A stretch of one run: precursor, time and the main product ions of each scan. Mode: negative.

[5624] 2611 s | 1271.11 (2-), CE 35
924.74 <9>  1189.57 <8>  1190.33 <9>  1195.89 <16>  1198.48 <8>  1199.42 <10>  1204.90 <73>  1205.69 <17>  1213.53 <37>  1214.29 <52>  1238.36 <13>  1244.39 <13>  1245.19 <8>  1247.39 <27>  1248.09 <12>  1253.40 <100>  1254.32 <35>  1256.35 <24>

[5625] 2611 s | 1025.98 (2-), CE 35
891.60 <13>  900.64 <62>  909.69 <4>  922.93 <12>  927.52 <8>  935.01 <5>  943.90 <30>  952.85 <6>  987.18 <5>  993.09 <5>  995.90 <14>  999.22 <6>  1002.19 <25>  1008.04 <100>  1008.75 <23>  1010.93 <10>  1016.99 <5>  1088.41 <5>

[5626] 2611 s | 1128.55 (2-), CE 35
826.06 <6>  929.96 <5>  951.70 <8>  960.65 <13>  982.60 <8>  988.69 <8>  991.71 <26>  997.80 <53>  1006.68 <74>  1046.06 <5>  1095.85 <23>  1099.13 <4>  1101.89 <11>  1104.82 <76>  1110.73 <100>  1111.65 <7>  1113.71 <52>  1635.63 <8>

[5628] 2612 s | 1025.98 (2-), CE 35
891.85 <18>  900.77 <64>  909.81 <5>  923.17 <16>  927.69 <6>  932.22 <6>  944.09 <39>  953.09 <16>  987.69 <9>  995.97 <10>  996.64 <9>  1002.24 <39>  1007.98 <77>  1008.62 <100>  1011.28 <21>  1016.95 <17>  1017.65 <5>  1088.43 <6>

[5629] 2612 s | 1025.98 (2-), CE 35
891.64 <13>  900.50 <56>  901.14 <8>  909.37 <5>  923.05 <12>  927.48 <8>  931.98 <6>  934.93 <6>  943.91 <31>  953.02 <9>  987.19 <8>  995.93 <13>  1002.00 <25>  1008.06 <100>  1008.73 <30>  1011.09 <18>  1016.95 <5>  1088.40 <6>

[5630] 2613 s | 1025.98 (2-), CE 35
891.82 <8>  900.81 <48>  901.57 <11>  923.28 <11>  927.56 <4>  943.93 <15>  944.66 <17>  953.26 <9>  987.36 <7>  996.66 <11>  999.40 <5>  1002.32 <20>  1003.06 <10>  1008.29 <100>  1009.07 <42>  1010.98 <10>  1011.79 <10>  1017.12 <23>

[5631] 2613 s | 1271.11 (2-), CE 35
924.64 <8>  1058.57 <6>  1067.50 <11>  1162.17 <3>  1189.50 <17>  1195.66 <12>  1198.49 <18>  1204.55 <88>  1213.55 <68>  1229.10 <4>  1238.09 <16>  1244.16 <14>  1247.12 <42>  1248.45 <4>  1249.24 <3>  1253.11 <100>  1256.11 <13>  1992.71 <4>

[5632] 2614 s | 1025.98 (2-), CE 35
892.28 <8>  901.21 <47>  902.06 <8>  923.64 <8>  932.66 <5>  944.38 <20>  945.14 <15>  953.76 <6>  987.77 <4>  997.05 <12>  999.62 <5>  1002.51 <13>  1003.21 <20>  1008.82 <100>  1009.61 <28>  1011.81 <17>  1017.62 <24>  1987.78 <55>

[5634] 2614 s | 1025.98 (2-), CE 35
891.76 <15>  900.74 <77>  923.15 <14>  927.51 <8>  932.00 <7>  943.90 <27>  944.55 <18>  953.26 <8>  987.37 <12>  993.35 <9>  995.83 <9>  996.59 <9>  1002.27 <41>  1008.00 <76>  1008.62 <100>  1011.24 <22>  1017.13 <21>  1088.40 <7>

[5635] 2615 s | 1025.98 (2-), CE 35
891.61 <8>  900.68 <56>  922.98 <12>  927.58 <6>  935.16 <4>  943.46 <5>  944.18 <21>  952.83 <7>  987.62 <3>  993.12 <5>  996.09 <12>  999.38 <3>  1002.05 <23>  1005.14 <4>  1008.11 <100>  1011.11 <13>  1016.95 <5>  1088.43 <4>

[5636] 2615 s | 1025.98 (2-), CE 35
891.86 <7>  892.54 <6>  900.98 <70>  909.94 <7>  923.10 <6>  923.77 <5>  932.34 <5>  943.92 <17>  944.68 <23>  953.24 <8>  988.17 <5>  996.35 <13>  1002.35 <28>  1003.11 <8>  1008.41 <100>  1009.15 <43>  1011.33 <15>  1017.20 <22>

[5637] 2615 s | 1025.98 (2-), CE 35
891.84 <5>  892.73 <8>  901.31 <47>  902.07 <12>  910.31 <5>  923.81 <8>  932.64 <5>  944.71 <36>  945.51 <5>  988.33 <8>  996.87 <10>  1002.97 <25>  1003.61 <5>  1008.89 <100>  1009.61 <30>  1011.84 <14>  1012.66 <5>  1017.70 <21>

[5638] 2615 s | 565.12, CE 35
173.05 <7>  191.03 <4>  193.10 <10>  196.99 <10>  261.23 <5>  265.22 <6>  323.16 <9>  327.13 <11>  353.08 <3>  367.09 <100>  371.15 <92>  385.22 <2>  389.15 <13>  518.42 <3>  520.39 <3>  546.30 <4>  547.12 <5>

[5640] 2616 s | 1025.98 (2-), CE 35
891.76 <10>  900.75 <54>  922.86 <8>  923.63 <4>  927.48 <5>  932.00 <3>  944.09 <26>  953.20 <9>  987.39 <7>  993.49 <4>  996.24 <15>  999.04 <3>  1002.25 <23>  1008.27 <100>  1009.11 <15>  1011.23 <16>  1017.01 <9>  1088.32 <3>

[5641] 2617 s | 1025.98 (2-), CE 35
891.87 <5>  900.81 <41>  901.56 <14>  923.82 <6>  927.47 <5>  932.22 <4>  943.89 <13>  944.62 <22>  953.45 <5>  987.19 <5>  988.01 <5>  996.61 <8>  1002.34 <19>  1003.09 <9>  1008.34 <100>  1009.12 <33>  1011.31 <12>  1017.18 <27>

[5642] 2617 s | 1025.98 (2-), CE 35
892.27 <7>  901.24 <37>  902.11 <9>  923.73 <8>  927.58 <3>  928.84 <3>  935.93 <3>  944.40 <14>  945.14 <12>  953.80 <6>  988.31 <5>  996.77 <8>  1000.00 <4>  1002.85 <17>  1003.56 <5>  1009.00 <100>  1011.82 <11>  1017.68 <19>

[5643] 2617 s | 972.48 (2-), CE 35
923.70 <2>  930.73 <2>  932.77 <4>  939.67 <3>  941.75 <6>  945.61 <7>  946.25 <12>  948.57 <3>  951.18 <2>  954.83 <100>

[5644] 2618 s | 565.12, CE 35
172.90 <12>  190.96 <2>  193.10 <6>  197.02 <8>  261.31 <2>  264.98 <6>  271.17 <3>  323.13 <3>  327.16 <14>  341.25 <2>  367.16 <100>  371.07 <88>  389.21 <15>  520.34 <8>  521.44 <4>  546.44 <5>  547.20 <4>

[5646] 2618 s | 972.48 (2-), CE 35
538.31 <2>  904.39 <2>  930.68 <3>  932.51 <3>  939.51 <4>  941.64 <6>  942.58 <2>  945.78 <24>  948.49 <5>  950.66 <4>  954.63 <100>

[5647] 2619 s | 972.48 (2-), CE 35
924.26 <3>  932.56 <3>  933.24 <2>  939.75 <4>  941.80 <8>  945.82 <17>  946.57 <4>  948.49 <4>  949.22 <2>  950.76 <3>  954.83 <100>

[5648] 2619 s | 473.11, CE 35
269.08 <100>

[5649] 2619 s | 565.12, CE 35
172.92 <7>  191.00 <3>  193.08 <8>  197.03 <8>  261.11 <4>  265.18 <6>  271.27 <3>  323.19 <6>  327.11 <15>  352.91 <3>  367.11 <99>  371.03 <100>  389.13 <14>  518.23 <3>  520.40 <7>  521.36 <3>  546.54 <5>  547.31 <4>

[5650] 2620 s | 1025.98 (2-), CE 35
901.43 <30>  902.19 <16>  910.36 <4>  924.19 <7>  944.90 <22>  945.72 <9>  953.80 <5>  988.26 <5>  996.93 <6>  997.54 <5>  1000.25 <4>  1003.02 <14>  1003.74 <11>  1009.25 <100>  1010.11 <17>  1011.96 <7>  1012.66 <7>  1018.02 <25>

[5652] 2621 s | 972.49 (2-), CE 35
923.75 <3>  932.73 <5>  939.79 <3>  941.51 <4>  942.24 <5>  945.80 <15>  946.55 <6>  948.48 <3>  950.80 <2>  954.77 <100>  955.56 <7>

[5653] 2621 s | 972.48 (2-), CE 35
912.45 <2>  932.61 <6>  936.61 <3>  939.56 <4>  941.52 <8>  945.44 <9>  946.07 <11>  948.59 <5>  954.56 <100>

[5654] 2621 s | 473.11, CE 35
269.10 <100>

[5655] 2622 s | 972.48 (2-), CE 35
924.22 <2>  932.75 <5>  933.58 <2>  939.83 <3>  941.84 <8>  942.67 <3>  945.87 <16>  946.70 <8>  948.36 <3>  949.27 <3>  950.72 <3>  954.85 <100>  955.62 <27>

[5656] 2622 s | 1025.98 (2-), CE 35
788.94 <4>  892.83 <6>  901.83 <54>  902.60 <13>  924.20 <9>  936.30 <6>  945.38 <33>  946.17 <10>  954.20 <12>  988.91 <8>  997.37 <10>  998.12 <5>  1003.61 <31>  1005.87 <5>  1009.44 <100>  1010.09 <59>  1012.46 <9>  1018.48 <23>

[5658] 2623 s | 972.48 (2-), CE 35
930.60 <2>  932.57 <6>  939.58 <4>  941.55 <7>  945.74 <18>  948.55 <5>  950.53 <3>  954.56 <100>

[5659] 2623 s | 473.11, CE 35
269.09 <100>

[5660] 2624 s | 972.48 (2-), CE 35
930.95 <2>  932.77 <5>  933.52 <3>  937.24 <2>  939.82 <3>  941.87 <7>  942.56 <4>  945.87 <13>  946.52 <8>  947.18 <3>  948.51 <3>  950.89 <3>  954.91 <100>  955.62 <35>

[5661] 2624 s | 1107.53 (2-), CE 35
583.39 <14>  863.55 <16>  960.50 <75>  978.51 <99>  1005.83 <12>  1061.56 <14>  1062.97 <16>  1067.00 <13>  1073.88 <14>  1076.15 <70>  1082.84 <35>  1083.69 <16>  1084.93 <100>  1085.57 <27>  1089.26 <59>  1090.43 <97>  1091.86 <36>  1688.81 <13>

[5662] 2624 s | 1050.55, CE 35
715.48 <12>  733.49 <4>  878.46 <7>  900.43 <9>  918.37 <4>  924.57 <3>  925.42 <4>  983.94 <10>  998.76 <2>  1012.80 <2>  1014.46 <11>  1015.54 <7>  1019.82 <2>  1027.87 <2>  1032.50 <100>  1033.66 <10>  1035.05 <11>  1035.81 <3>

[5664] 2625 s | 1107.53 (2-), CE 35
525.30 <12>  960.55 <43>  978.57 <53>  1005.62 <17>  1061.37 <16>  1069.90 <12>  1075.42 <19>  1076.23 <51>  1082.51 <20>  1083.29 <41>  1084.55 <49>  1085.22 <100>  1088.91 <37>  1089.65 <38>  1090.54 <59>  1091.51 <18>  1092.31 <33>  1687.78 <18>

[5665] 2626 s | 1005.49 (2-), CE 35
799.65 <5>  821.65 <28>  828.64 <6>  834.87 <6>  843.36 <18>  844.05 <15>  900.68 <7>  920.48 <4>  952.71 <4>  959.72 <11>  961.80 <17>  966.08 <4>  968.75 <7>  974.79 <23>  981.81 <10>  983.78 <100>  988.21 <8>  990.72 <22>

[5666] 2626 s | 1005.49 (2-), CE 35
799.38 <8>  812.44 <5>  821.45 <25>  822.14 <4>  834.66 <10>  843.54 <35>  891.84 <5>  900.53 <8>  920.52 <5>  959.64 <11>  961.53 <17>  968.45 <8>  974.72 <31>  981.66 <18>  983.61 <100>  987.67 <7>  990.49 <21>  1976.86 <10>

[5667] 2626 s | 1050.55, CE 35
715.50 <12>  733.51 <3>  863.66 <2>  878.52 <7>  900.48 <7>  918.55 <5>  924.52 <5>  925.43 <4>  936.57 <2>  983.97 <7>  997.49 <2>  1014.51 <9>  1015.56 <8>  1019.66 <5>  1028.35 <4>  1032.45 <100>  1033.52 <9>  1034.96 <14>

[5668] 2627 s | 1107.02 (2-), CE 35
525.42 <7>  960.65 <7>  978.57 <8>  1005.56 <7>  1060.85 <14>  1069.71 <8>  1073.74 <6>  1075.81 <44>  1076.59 <8>  1082.53 <15>  1083.18 <19>  1084.77 <100>  1088.60 <12>  1089.29 <19>  1090.49 <14>  1091.81 <28>  1687.69 <12>  1688.72 <8>

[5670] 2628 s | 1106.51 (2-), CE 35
525.34 <11>  996.93 <7>  1060.87 <13>  1062.35 <6>  1063.07 <6>  1066.73 <9>  1069.82 <10>  1073.77 <10>  1075.50 <19>  1076.17 <29>  1082.78 <35>  1083.76 <7>  1084.78 <100>  1088.50 <14>  1089.19 <30>  1090.46 <18>  1091.71 <36>  1687.71 <15>

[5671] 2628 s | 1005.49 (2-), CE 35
799.58 <6>  821.36 <20>  821.97 <14>  834.68 <7>  843.64 <42>  900.74 <10>  920.40 <5>  952.71 <4>  959.70 <11>  961.68 <15>  968.74 <12>  974.72 <33>  975.56 <5>  981.68 <14>  983.79 <100>  987.63 <6>  988.23 <10>  990.67 <19>

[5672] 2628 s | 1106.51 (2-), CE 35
960.48 <24>  978.61 <25>  1005.79 <14>  1060.77 <17>  1062.99 <14>  1069.75 <13>  1075.97 <45>  1076.77 <20>  1082.79 <42>  1083.65 <15>  1084.89 <100>  1085.57 <35>  1088.85 <33>  1089.67 <27>  1090.58 <32>  1091.85 <36>  1687.64 <13>  1688.71 <17>

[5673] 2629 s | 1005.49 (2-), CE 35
799.46 <8>  812.89 <6>  821.62 <27>  834.69 <11>  843.49 <34>  878.66 <6>  892.02 <7>  952.65 <7>  959.52 <10>  961.57 <12>  968.60 <12>  974.70 <28>  981.58 <18>  983.58 <100>  987.47 <7>  988.13 <7>  990.53 <19>  1090.54 <6>

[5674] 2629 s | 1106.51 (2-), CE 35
843.57 <7>  983.60 <6>  1005.50 <7>  1045.48 <6>  1053.71 <7>  1060.61 <11>  1062.61 <7>  1066.82 <12>  1069.52 <8>  1075.62 <44>  1082.49 <28>  1083.19 <12>  1084.67 <100>  1088.44 <19>  1089.12 <22>  1091.54 <30>  1385.53 <6>  1687.76 <17>

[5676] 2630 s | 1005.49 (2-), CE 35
799.51 <9>  812.71 <8>  821.73 <44>  828.82 <5>  834.34 <6>  834.98 <6>  843.65 <54>  900.46 <5>  920.54 <7>  959.77 <13>  961.82 <22>  968.72 <12>  974.77 <32>  975.56 <6>  981.77 <23>  983.76 <100>  987.71 <9>  990.72 <23>

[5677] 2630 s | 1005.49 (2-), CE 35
799.53 <8>  821.40 <25>  828.46 <5>  834.65 <12>  843.42 <41>  869.64 <4>  878.59 <5>  900.48 <5>  920.01 <4>  959.52 <8>  961.49 <12>  962.10 <5>  968.49 <9>  974.60 <31>  981.66 <19>  983.58 <100>  987.65 <12>  990.48 <16>

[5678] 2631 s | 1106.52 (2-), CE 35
525.43 <10>  1005.85 <10>  1045.75 <6>  1053.96 <9>  1061.09 <11>  1062.53 <9>  1069.79 <17>  1073.86 <7>  1075.48 <19>  1076.12 <31>  1082.84 <33>  1084.89 <100>  1088.37 <12>  1089.17 <35>  1090.41 <14>  1091.72 <44>  1687.67 <7>  1688.75 <7>

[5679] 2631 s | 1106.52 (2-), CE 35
525.46 <5>  996.94 <6>  1005.49 <5>  1060.78 <11>  1062.43 <12>  1066.48 <7>  1069.56 <11>  1073.54 <5>  1075.54 <36>  1076.24 <7>  1082.54 <21>  1083.16 <11>  1084.50 <100>  1085.19 <7>  1088.82 <35>  1091.57 <29>  1122.47 <9>  1687.68 <14>

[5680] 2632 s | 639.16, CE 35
269.14 <43>  323.17 <5>  427.18 <5>  572.91 <5>  578.01 <4>  592.99 <100>  594.33 <9>  595.30 <7>  602.50 <4>  603.41 <4>  607.22 <5>  608.68 <14>  614.52 <4>  616.36 <6>  620.51 <4>  621.42 <12>  623.93 <7>  629.43 <8>

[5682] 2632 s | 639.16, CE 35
269.10 <35>  323.09 <2>  355.58 <2>  445.06 <3>  468.32 <3>  524.55 <2>  555.73 <4>  581.89 <3>  592.96 <100>  594.54 <4>  601.64 <2>  607.20 <5>  617.51 <3>  620.36 <12>  621.36 <6>  622.24 <6>

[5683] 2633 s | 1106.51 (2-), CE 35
525.40 <10>  1005.48 <14>  1045.58 <11>  1053.59 <8>  1060.55 <25>  1062.72 <9>  1066.76 <7>  1069.47 <7>  1075.73 <52>  1076.55 <7>  1082.63 <38>  1084.55 <100>  1088.35 <23>  1089.09 <18>  1090.33 <12>  1091.48 <27>  1385.74 <7>  1687.65 <15>

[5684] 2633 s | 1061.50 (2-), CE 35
543.33 <2>  931.84 <4>  966.22 <3>  1015.84 <4>  1021.53 <8>  1022.13 <3>  1024.79 <5>  1030.49 <31>  1031.11 <27>  1037.76 <8>  1039.73 <100>  1040.61 <3>  1043.71 <14>  1046.79 <11>  1087.63 <3>  1517.56 <2>  1518.64 <2>  1535.69 <2>

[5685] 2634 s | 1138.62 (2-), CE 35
661.49 <2>  1052.40 <14>  1074.48 <5>  1085.67 <4>  1101.68 <3>  1102.29 <3>  1107.54 <4>  1108.17 <3>  1116.83 <100>  1123.83 <3>

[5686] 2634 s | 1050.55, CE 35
715.50 <12>  733.53 <7>  789.42 <2>  900.52 <8>  918.52 <5>  924.66 <3>  925.58 <3>  997.54 <2>  998.51 <3>  1014.34 <13>  1015.50 <8>  1016.50 <3>  1019.64 <6>  1028.53 <9>  1032.49 <100>  1033.53 <7>  1035.09 <5>

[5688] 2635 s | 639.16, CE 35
269.04 <50>  592.88 <100>  593.82 <6>  595.39 <2>  608.32 <3>  620.90 <10>  622.30 <4>  629.80 <7>

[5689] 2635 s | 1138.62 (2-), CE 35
1052.11 <5>  1052.77 <9>  1074.38 <5>  1085.56 <4>  1101.62 <3>  1102.23 <4>  1107.65 <6>  1108.31 <4>  1116.88 <100>

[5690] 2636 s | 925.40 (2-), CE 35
795.56 <3>  848.37 <3>  867.90 <2>  885.51 <3>  894.34 <4>  898.85 <12>  907.61 <100>  908.52 <2>  984.37 <2>

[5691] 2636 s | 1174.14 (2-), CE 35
1137.38 <12>  1143.05 <8>  1143.66 <9>  1152.37 <100>  1156.81 <2>  1159.10 <4>

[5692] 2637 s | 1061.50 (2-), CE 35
931.75 <6>  965.88 <2>  997.12 <2>  1015.54 <4>  1021.43 <5>  1022.04 <4>  1024.75 <5>  1030.68 <58>  1031.53 <5>  1037.75 <6>  1039.79 <100>  1040.59 <2>  1043.56 <11>  1044.36 <3>  1046.74 <9>  1517.58 <3>  1535.57 <2>

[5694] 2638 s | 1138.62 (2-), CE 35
661.47 <3>  1052.09 <6>  1052.77 <8>  1074.44 <5>  1085.58 <5>  1094.63 <2>  1101.83 <5>  1107.54 <4>  1108.18 <4>  1116.90 <100>  1120.44 <3>

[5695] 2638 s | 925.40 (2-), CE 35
795.52 <3>  848.47 <4>  867.94 <2>  898.90 <12>  907.59 <100>  908.51 <3>  984.47 <2>

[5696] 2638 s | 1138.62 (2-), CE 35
661.58 <2>  1052.08 <14>  1052.72 <2>  1074.18 <4>  1075.41 <3>  1085.67 <3>  1093.63 <5>  1101.73 <10>  1107.25 <7>  1116.59 <100>  1117.27 <6>  1119.65 <3>  1123.62 <3>

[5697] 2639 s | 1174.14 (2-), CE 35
1075.45 <2>  1137.36 <13>  1143.37 <14>  1152.42 <100>  1156.54 <3>  1159.38 <7>  1989.56 <5>

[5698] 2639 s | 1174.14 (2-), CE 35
1075.12 <4>  1128.19 <2>  1137.16 <16>  1143.14 <19>  1152.13 <100>  1156.45 <5>  1158.99 <7>

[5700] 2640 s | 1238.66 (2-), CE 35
1207.72 <10>  1216.70 <100>

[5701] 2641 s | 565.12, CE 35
172.90 <12>  191.07 <3>  193.05 <7>  197.16 <12>  264.98 <5>  269.12 <7>  270.12 <10>  271.15 <2>  308.96 <2>  323.20 <4>  327.05 <16>  367.12 <93>  371.11 <100>  385.14 <4>  389.15 <14>  529.30 <2>  542.96 <7>  546.69 <3>

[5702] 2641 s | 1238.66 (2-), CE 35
1208.00 <9>  1216.95 <100>  1217.71 <3>

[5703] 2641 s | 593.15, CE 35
269.01 <100>  285.17 <4>  323.25 <5>

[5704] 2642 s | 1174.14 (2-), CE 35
1137.43 <14>  1143.28 <15>  1152.35 <100>  1155.92 <3>  1156.61 <3>  1159.24 <8>

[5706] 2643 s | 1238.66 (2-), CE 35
1207.77 <10>  1216.76 <100>

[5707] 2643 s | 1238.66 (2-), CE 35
1207.70 <13>  1216.63 <100>  1986.97 <27>

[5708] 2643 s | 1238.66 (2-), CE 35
1207.98 <9>  1216.96 <100>  1217.70 <3>

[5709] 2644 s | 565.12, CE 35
172.98 <11>  190.99 <4>  192.98 <7>  197.11 <5>  261.08 <3>  265.10 <7>  269.13 <6>  270.19 <10>  323.11 <4>  327.09 <14>  352.97 <3>  361.28 <3>  367.15 <100>  371.13 <96>  385.26 <3>  389.18 <12>  543.22 <4>  546.75 <6>

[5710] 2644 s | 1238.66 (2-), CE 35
1208.34 <10>  1217.33 <100>

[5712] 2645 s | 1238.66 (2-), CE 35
1207.65 <9>  1208.30 <2>  1216.77 <100>

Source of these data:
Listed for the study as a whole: food metagenome, blank sample
Acquired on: LTQ-FT (Thermo Fisher Scientific)
This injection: organism: food metagenome; food: Pork hum
Project: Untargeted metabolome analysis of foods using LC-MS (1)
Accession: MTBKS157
